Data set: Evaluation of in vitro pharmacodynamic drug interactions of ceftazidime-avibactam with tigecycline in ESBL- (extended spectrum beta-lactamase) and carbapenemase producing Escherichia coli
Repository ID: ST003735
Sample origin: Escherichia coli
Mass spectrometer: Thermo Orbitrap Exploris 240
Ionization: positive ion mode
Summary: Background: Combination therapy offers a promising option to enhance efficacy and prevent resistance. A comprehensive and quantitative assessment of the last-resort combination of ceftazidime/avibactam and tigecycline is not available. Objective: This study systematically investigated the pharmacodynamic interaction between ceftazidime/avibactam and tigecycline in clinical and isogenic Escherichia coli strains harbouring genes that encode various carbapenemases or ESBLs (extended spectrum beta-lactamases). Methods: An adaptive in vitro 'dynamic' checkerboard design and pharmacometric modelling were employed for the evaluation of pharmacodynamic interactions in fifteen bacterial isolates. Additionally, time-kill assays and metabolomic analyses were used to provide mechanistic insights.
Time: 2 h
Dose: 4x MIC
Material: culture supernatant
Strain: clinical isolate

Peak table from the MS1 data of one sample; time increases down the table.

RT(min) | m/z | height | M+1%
10.97 | 149.0667 | 1.0e6 | -
10.97 | 84.0805 | 9.6e5 | -
10.97 | 228.4167 | 8.5e5 | -
10.97 | 85.0283 | 8.2e5 | -
10.98 | 129.1022 | 1.7e6 | -
10.98 | 295.1784 | 9.5e5 | -
10.98 | 502.2980 | 9.0e5 | -
10.98 | 553.3705 | 6.9e5 | -
10.98 | 230.1498 | 6.1e5 | -
11.00 | 243.1703 | 4.4e6 | 18
11.00 | 261.1940 | 3.5e6 | 9
11.00 | 519.3863 | 1.9e6 | -
11.00 | 84.0792 | 1.8e6 | -
11.00 | 244.1292 | 1.8e6 | -
11.00 | 65.0496 | 8.4e5 | -
11.00 | 416.1776 | 6.5e5 | -
11.01 | 361.7010 | 1.1e6 | 33
11.01 | 282.1789 | 9.1e5 | -
11.03 | 177.0869 | 2.4e6 | -
11.05 | 528.3137 | 6.5e6 | 25
11.05 | 120.0654 | 4.9e6 | -
11.05 | 376.1715 | 1.8e6 | 18
11.05 | 299.1001 | 1.2e6 | -
11.05 | 442.2296 | 1.0e6 | 19
11.05 | 514.2982 | 1.0e6 | 19
11.05 | 246.1813 | 9.4e5 | -
11.05 | 748.3726 | 6.5e5 | 35
11.06 | 345.2496 | 7.2e6 | 19
11.06 | 499.2985 | 4.0e6 | 22
11.06 | 415.1936 | 1.8e6 | 16
11.06 | 488.3077 | 1.7e6 | 26
11.06 | 456.2087 | 1.1e6 | 26
11.08 | 409.2446 | 6.2e6 | 22
11.08 | 260.1606 | 2.3e6 | 14
11.08 | 343.2339 | 2.2e6 | 23
11.08 | 201.0870 | 1.0e6 | -
11.08 | 612.3457 | 9.9e5 | 30
11.08 | 737.3570 | 8.9e5 | 42
11.09 | 331.2339 | 4.1e6 | 17
11.09 | 458.2972 | 2.5e6 | 25
11.09 | 343.1612 | 1.9e6 | 16
11.09 | 485.3080 | 1.4e6 | 24
11.09 | 203.1390 | 1.4e6 | 11
11.09 | 362.1558 | 1.3e6 | 20
11.09 | 584.2669 | 7.8e5 | 32
11.09 | 388.1715 | 6.4e5 | 26
11.11 | 302.1709 | 4.4e6 | 15
11.11 | 189.0870 | 9.2e5 | -
11.11 | 324.1187 | 8.2e5 | -
11.12 | 319.1400 | 5.0e6 | 19
11.12 | 90.0549 | 5.0e6 | -
11.12 | 446.2431 | 1.5e6 | 22
11.12 | 499.2509 | 1.5e6 | 29
11.12 | 354.1151 | 1.4e6 | 17
11.12 | 610.2824 | 1.3e6 | 34
11.12 | 543.2406 | 9.6e5 | 27
11.12 | 180.0867 | 6.2e5 | -
11.14 | 412.1714 | 4.9e6 | 20
11.14 | 120.0654 | 4.6e6 | -
11.14 | 446.7354 | 2.8e6 | 51
11.14 | 618.3240 | 2.7e6 | 33
11.14 | 568.2721 | 8.0e5 | -
11.14 | 423.2603 | 6.0e5 | 26
11.15 | 72.0807 | 3.9e6 | -
11.15 | 354.1772 | 8.7e5 | 19
11.17 | 190.1186 | 4.3e6 | 7
11.17 | 389.2395 | 1.5e6 | 19
11.17 | 390.2117 | 1.5e6 | 45
11.17 | 173.0920 | 9.0e5 | -
11.17 | 368.1466 | 6.8e5 | -
11.18 | 603.3343 | 1.9e6 | 28
11.18 | 625.2938 | 6.1e5 | -
11.22 | 120.0654 | 4.9e6 | -
11.22 | 70.0650 | 4.4e6 | -
11.22 | 289.2002 | 2.9e6 | -
11.22 | 274.2126 | 1.9e6 | 20
11.22 | 260.2075 | 8.5e5 | -
11.23 | 72.0807 | 3.9e6 | -
11.23 | 375.2238 | 3.4e6 | 19
11.23 | 575.3987 | 6.1e5 | 22
11.28 | 625.3411 | 5.8e6 | 30
11.28 | 201.0870 | 5.0e6 | 7
11.28 | 376.1715 | 3.9e6 | 17
11.28 | 313.1745 | 3.1e6 | 29
11.28 | 387.1874 | 1.9e6 | 17
11.28 | 604.2820 | 1.4e6 | 29
11.28 | 690.4025 | 9.1e5 | 34
11.29 | 72.0807 | 3.9e6 | -
11.29 | 342.1771 | 3.8e6 | 19
11.29 | 74.0599 | 1.4e6 | -
11.29 | 225.1234 | 9.7e5 | 17
11.29 | 319.1498 | 6.1e5 | -
11.31 | 166.0862 | 7.4e6 | -
11.31 | 90.0549 | 5.2e6 | -
11.31 | 317.2182 | 1.9e6 | -
11.31 | 223.0747 | 7.3e5 | -
11.32 | 334.1797 | 2.1e6 | 29
11.32 | 207.0975 | 1.4e6 | 11
11.32 | 240.0980 | 1.2e6 | 14
11.32 | 665.3612 | 6.2e5 | 41
11.34 | 375.2061 | 2.0e6 | -
11.34 | 601.3410 | 1.7e6 | 30
11.34 | 584.3398 | 1.6e6 | 24
11.34 | 746.3822 | 1.2e6 | 36
11.34 | 388.1827 | 7.4e5 | 18
11.34 | 156.1495 | 6.8e5 | -
11.35 | 641.3763 | 1.1e6 | 39
11.35 | 375.2350 | 1.0e6 | 21
11.35 | 472.2037 | 7.7e5 | 18
11.37 | 321.1920 | 9.4e5 | 30
11.37 | 255.1339 | 7.8e5 | -
11.38 | 558.3241 | 2.7e6 | 26
11.40 | 72.0807 | 4.1e6 | -
11.40 | 218.1135 | 2.1e6 | 8
11.40 | 486.2921 | 1.7e6 | 27
11.40 | 440.2377 | 1.1e6 | 45
11.41 | 241.0795 | 1.7e6 | -
11.41 | 320.1451 | 8.3e5 | 13
11.43 | 74.0599 | 1.4e6 | -
11.46 | 403.2299 | 4.5e6 | 19
11.46 | 256.1425 | 6.9e5 | -
11.46 | 156.0767 | 6.1e5 | -
11.48 | 476.2825 | 5.2e6 | 19
11.49 | 376.1713 | 8.1e5 | -
11.49 | 408.2222 | 7.4e5 | 42
11.49 | 312.1665 | 6.5e5 | -
11.51 | 166.0862 | 7.5e6 | -
11.51 | 90.0549 | 5.1e6 | -
11.51 | 150.0583 | 4.7e6 | -
11.51 | 70.0650 | 4.5e6 | -
11.51 | 440.1663 | 1.1e6 | 37
11.51 | 278.1530 | 1.0e6 | -
11.51 | 356.1927 | 8.9e5 | 18
11.51 | 517.2251 | 6.9e5 | 25
11.51 | 402.2458 | 6.9e5 | 22
11.52 | 472.2148 | 1.5e6 | 24
11.52 | 259.1290 | 9.3e5 | 13
11.52 | 643.3522 | 7.4e5 | 37
11.52 | 133.0607 | 6.4e5 | -
11.52 | 802.8437 | 6.3e5 | 70
11.54 | 86.0963 | 6.7e6 | -
11.54 | 260.1872 | 2.0e6 | 6
11.54 | 485.2352 | 1.5e6 | 20
11.54 | 564.2383 | 7.9e5 | -
11.54 | 296.1094 | 7.8e5 | -
11.54 | 253.0856 | 6.7e5 | -
11.55 | 519.3862 | 3.9e6 | 29
11.55 | 261.1939 | 3.0e6 | -
11.55 | 542.2565 | 2.0e6 | 28
11.55 | 282.1787 | 1.6e6 | 14
11.55 | 632.3355 | 7.5e5 | 28
11.57 | 597.3349 | 4.5e6 | 27
11.57 | 242.1863 | 4.1e6 | -
11.57 | 602.3251 | 1.9e6 | 29
11.57 | 226.0822 | 1.5e6 | -
11.57 | 357.2495 | 1.3e6 | -
11.57 | 147.1128 | 1.1e6 | -
11.57 | 207.0975 | 1.0e6 | -
11.57 | 86.0948 | 9.6e5 | -
11.57 | 129.1022 | 7.6e5 | -
11.57 | 65.0496 | 7.5e5 | -
11.57 | 587.3392 | 7.5e5 | -
11.60 | 70.0650 | 4.0e6 | -
11.60 | 72.0807 | 3.9e6 | -
11.60 | 261.1940 | 3.3e6 | 6
11.60 | 260.2037 | 2.4e6 | -
11.60 | 810.3618 | 2.3e6 | 40
11.60 | 554.3041 | 1.8e6 | 27
11.60 | 294.1671 | 1.8e6 | 16
11.60 | 260.1895 | 1.7e6 | -
11.60 | 379.2087 | 8.9e5 | 20
11.60 | 260.1410 | 7.2e5 | -
11.60 | 260.2554 | 6.4e5 | -
11.61 | 205.0819 | 2.8e6 | 10
11.61 | 248.1243 | 8.0e5 | -
11.61 | 416.1664 | 7.0e5 | 21
11.63 | 630.2720 | 7.4e5 | 38
11.63 | 514.2868 | 7.2e5 | 19
11.63 | 352.0632 | 6.6e5 | -
11.63 | 416.2615 | 6.0e5 | 17
11.64 | 497.2088 | 2.2e6 | 14
11.66 | 271.0900 | 5.1e6 | 8
11.66 | 250.1053 | 1.1e6 | -
11.66 | 287.0640 | 8.1e5 | -
11.66 | 594.7910 | 6.3e5 | 63
11.68 | 375.2238 | 5.2e6 | 16
11.68 | 417.2456 | 2.8e6 | 16
11.68 | 504.2775 | 2.6e6 | 27
11.68 | 318.2215 | 1.6e6 | 7
11.69 | 249.1452 | 2.8e6 | 23
11.69 | 497.2829 | 2.2e6 | 18
11.69 | 374.1559 | 9.9e5 | 19
11.69 | 350.1558 | 8.6e5 | 24
11.69 | 187.0714 | 6.8e5 | -
11.69 | 213.0870 | 6.0e5 | -
11.71 | 166.0862 | 7.8e6 | -
11.71 | 74.0599 | 1.6e6 | -
11.71 | 102.0549 | 9.9e5 | -
11.72 | 134.0445 | 4.9e6 | -
11.72 | 72.0807 | 3.8e6 | -
11.72 | 418.2185 | 2.4e6 | 19
11.72 | 257.1608 | 1.2e6 | 27
11.74 | 362.1558 | 1.9e6 | 20
11.74 | 317.1455 | 1.3e6 | 11
11.74 | 573.2511 | 8.7e5 | 32
11.74 | 189.0870 | 7.6e5 | -
11.74 | 346.2214 | 7.5e5 | -
11.74 | 192.0867 | 6.6e5 | -
11.74 | 444.2817 | 6.3e5 | -
11.75 | 299.1002 | 6.5e6 | 10
11.75 | 295.0958 | 5.1e6 | 11
11.75 | 184.0733 | 2.1e6 | 6
11.75 | 553.2909 | 1.5e6 | 56
11.75 | 376.1715 | 1.1e6 | 25
11.75 | 427.1824 | 7.9e5 | 20
11.75 | 361.2082 | 6.2e5 | -
11.77 | 116.0342 | 5.9e6 | 5
11.77 | 373.1718 | 9.3e5 | 15
11.78 | 416.1596 | 2.4e6 | 20
11.78 | 331.2340 | 1.1e6 | 19
11.78 | 70.0287 | 9.4e5 | -
11.78 | 138.0581 | 8.3e5 | -
11.80 | 471.2925 | 9.7e5 | -
11.81 | 116.0342 | 6.2e6 | 5
11.81 | 306.1594 | 5.3e6 | 12
11.81 | 441.2092 | 6.2e5 | -
11.83 | 74.0236 | 3.8e6 | -
11.83 | 156.0506 | 6.4e5 | -
11.84 | 331.2087 | 7.9e6 | 13
11.84 | 156.0720 | 1.9e6 | -
11.84 | 460.2513 | 6.5e5 | 23
11.86 | 166.0862 | 6.8e6 | -
11.86 | 120.0654 | 3.9e6 | -
11.88 | 150.0583 | 4.1e6 | -
11.88 | 274.1794 | 7.6e5 | -
11.88 | 448.1824 | 6.8e5 | 26
11.89 | 294.1672 | 4.8e6 | 13
11.91 | 163.0712 | 1.6e6 | -
11.91 | 274.1950 | 1.2e6 | -
11.92 | 90.0548 | 4.5e6 | -
11.92 | 158.0808 | 1.1e6 | -
11.92 | 254.1269 | 8.8e5 | -
11.92 | 187.0712 | 8.3e5 | -
11.92 | 821.4253 | 6.5e5 | 55
11.92 | 95.0603 | 6.1e5 | -
11.92 | 407.2287 | 6.0e5 | -
11.94 | 205.0818 | 5.0e6 | 9
11.94 | 235.1189 | 3.1e6 | 12
11.94 | 157.0737 | 2.7e6 | -
11.94 | 275.1844 | 2.3e6 | -
11.94 | 156.0725 | 1.8e6 | -
11.94 | 70.0638 | 8.4e5 | -
11.94 | 115.0880 | 7.2e5 | -
11.94 | 178.0586 | 6.4e5 | -
11.94 | 170.0447 | 6.2e5 | -
11.95 | 411.2167 | 3.7e6 | 43
11.95 | 175.1440 | 2.9e6 | 10
11.95 | 156.0809 | 1.9e6 | -
11.95 | 375.2349 | 8.3e5 | -
11.98 | 498.3032 | 8.0e5 | 26
11.98 | 84.0804 | 7.1e5 | -
12.00 | 150.0582 | 4.3e6 | -
12.00 | 72.0807 | 3.8e6 | -
12.00 | 246.1715 | 1.6e6 | -
12.00 | 331.2338 | 1.2e6 | 17
12.00 | 414.2709 | 8.8e5 | -
12.00 | 204.0978 | 6.7e5 | -
12.02 | 189.1597 | 6.9e6 | 9
12.02 | 469.2766 | 1.3e6 | 20
12.03 | 491.3548 | 5.8e6 | 21
12.03 | 247.1786 | 3.2e6 | 9
12.03 | 129.1021 | 1.3e6 | -
12.03 | 84.0791 | 9.1e5 | -
12.03 | 61.5457 | 7.7e5 | -
12.03 | 228.1706 | 7.7e5 | -
12.05 | 375.2237 | 6.1e6 | 17
12.05 | 362.1557 | 4.6e6 | 17
12.05 | 84.0807 | 1.3e6 | -
12.06 | 86.0964 | 5.1e6 | -
12.06 | 246.1877 | 2.3e6 | 11
12.06 | 643.3401 | 1.6e6 | 35
12.08 | 74.0599 | 1.4e6 | -
12.08 | 341.2182 | 1.2e6 | 25
12.08 | 479.2247 | 1.0e6 | 20
12.08 | 423.2238 | 9.7e5 | 25
12.09 | 299.1001 | 6.5e6 | 8
12.09 | 70.0650 | 4.6e6 | -
12.11 | 90.0549 | 4.7e6 | -
12.11 | 259.0924 | 2.0e6 | 13
12.12 | 226.0823 | 7.4e6 | 10
12.12 | 120.0654 | 4.0e6 | -
12.12 | 182.0924 | 1.2e6 | -
12.12 | 446.2607 | 1.2e6 | 29
12.12 | 187.0713 | 8.8e5 | -
12.15 | 472.2764 | 7.4e6 | 25
12.15 | 303.2025 | 5.8e6 | 15
12.17 | 136.5894 | 1.1e6 | -
12.17 | 404.2026 | 6.6e5 | 15
12.18 | 558.2513 | 8.7e5 | 33
12.18 | 586.3188 | 6.2e5 | 34
12.20 | 347.2288 | 8.2e6 | 18
12.22 | 317.2181 | 3.8e6 | 15
12.22 | 328.1853 | 1.1e6 | 24
12.22 | 193.0818 | 9.6e5 | -
12.22 | 449.1876 | 9.1e5 | 19
12.22 | 497.2590 | 8.0e5 | 59
12.22 | 425.2617 | 7.3e5 | 16
12.23 | 436.2081 | 2.3e6 | 40
12.25 | 373.1716 | 1.4e6 | 21
12.26 | 274.1945 | 2.5e6 | -
12.28 | 274.1264 | 8.6e5 | -
12.28 | 296.1688 | 7.1e5 | -
12.28 | 257.0746 | 7.1e5 | -
12.29 | 86.0963 | 6.1e6 | -
12.29 | 217.0818 | 1.7e6 | 12
12.29 | 361.2191 | 6.1e5 | -
12.31 | 275.1844 | 7.9e6 | 7
12.31 | 547.3670 | 4.6e6 | 21
12.31 | 400.2301 | 3.8e6 | 16
12.31 | 74.0599 | 1.4e6 | -
12.31 | 72.0794 | 1.1e6 | -
12.31 | 68.5473 | 9.6e5 | -
12.31 | 175.1189 | 6.7e5 | -
12.31 | 234.1084 | 6.6e5 | -
12.32 | 695.8419 | 1.4e6 | 49
12.35 | 322.1870 | 7.0e6 | 15
12.37 | 118.0861 | 6.7e6 | -
12.37 | 90.0548 | 4.8e6 | -
12.37 | 70.0650 | 4.5e6 | -
12.37 | 407.2286 | 4.4e6 | 21
12.37 | 72.0807 | 4.2e6 | 5
12.37 | 695.3406 | 2.3e6 | 31
12.38 | 365.1851 | 1.2e6 | 16
12.38 | 421.1861 | 1.1e6 | 15
12.38 | 561.7800 | 8.8e5 | -
12.38 | 310.1870 | 6.3e5 | -
12.40 | 156.0766 | 6.9e6 | -
12.40 | 767.4034 | 7.4e5 | 47
12.40 | 525.7695 | 6.8e5 | 52
12.40 | 388.2301 | 6.4e5 | -
12.42 | 267.1338 | 4.3e6 | 16
12.42 | 345.2242 | 6.1e5 | -
12.43 | 460.3127 | 3.0e6 | 22
12.43 | 133.5841 | 1.2e6 | -
12.43 | 267.1582 | 9.4e5 | -
12.43 | 384.2058 | 7.0e5 | 42
12.43 | 429.2454 | 6.6e5 | 19
12.45 | 362.1556 | 4.0e6 | 17
12.45 | 176.0552 | 3.7e6 | 9
12.45 | 136.5893 | 2.6e6 | -
12.45 | 542.2565 | 1.4e6 | -
12.45 | 241.0819 | 1.3e6 | -
12.45 | 299.0847 | 1.0e6 | -
12.45 | 226.1550 | 9.5e5 | 10
12.45 | 553.1985 | 9.3e5 | 24
12.45 | 161.1284 | 8.7e5 | -
12.46 | 88.0392 | 9.4e5 | -
12.48 | 166.0861 | 7.8e6 | -
12.48 | 227.1138 | 1.9e6 | 9
12.48 | 431.1883 | 8.7e5 | -
12.48 | 556.3196 | 7.2e5 | 28
12.49 | 86.0963 | 5.6e6 | -
12.49 | 120.0654 | 4.0e6 | -
12.49 | 278.6635 | 2.5e6 | 22
12.49 | 497.2590 | 1.4e6 | 55
12.49 | 432.1723 | 6.3e5 | -
12.51 | 175.1189 | 4.6e6 | 5
12.51 | 294.1810 | 4.1e6 | 16
12.51 | 90.0549 | 3.6e6 | -
12.51 | 156.0766 | 3.2e6 | -
12.51 | 137.0911 | 2.0e6 | -
12.51 | 273.1687 | 1.8e6 | 13
12.52 | 378.1506 | 2.4e6 | 17
12.54 | 150.0582 | 4.7e6 | -
12.54 | 72.0807 | 3.7e6 | -
12.54 | 191.0662 | 1.8e6 | -
12.55 | 355.1246 | 7.0e5 | -
12.55 | 382.1721 | 6.2e5 | -
12.57 | 228.1706 | 2.9e6 | 14
12.57 | 247.1787 | 2.1e6 | -
12.57 | 517.7722 | 2.0e6 | 65
12.57 | 403.2298 | 1.1e6 | 21
12.57 | 72.0794 | 9.8e5 | -
12.57 | 147.1127 | 9.7e5 | -
12.57 | 129.1021 | 6.8e5 | -
12.58 | 217.0819 | 5.2e6 | 7
12.58 | 90.0548 | 4.6e6 | -
12.58 | 235.0925 | 3.2e6 | -
12.58 | 404.2027 | 2.2e6 | 17
12.58 | 562.2778 | 1.2e6 | 66
12.58 | 348.1400 | 9.0e5 | 26
12.58 | 360.1401 | 8.7e5 | -
12.60 | 213.1346 | 5.0e6 | -
12.60 | 303.2025 | 1.2e6 | 16
12.62 | 361.2080 | 6.2e6 | 20
12.62 | 118.0861 | 6.0e6 | -
12.62 | 372.2240 | 2.7e6 | -
12.65 | 166.0861 | 7.0e6 | -
12.65 | 86.0963 | 5.5e6 | -
12.65 | 120.0654 | 3.7e6 | -
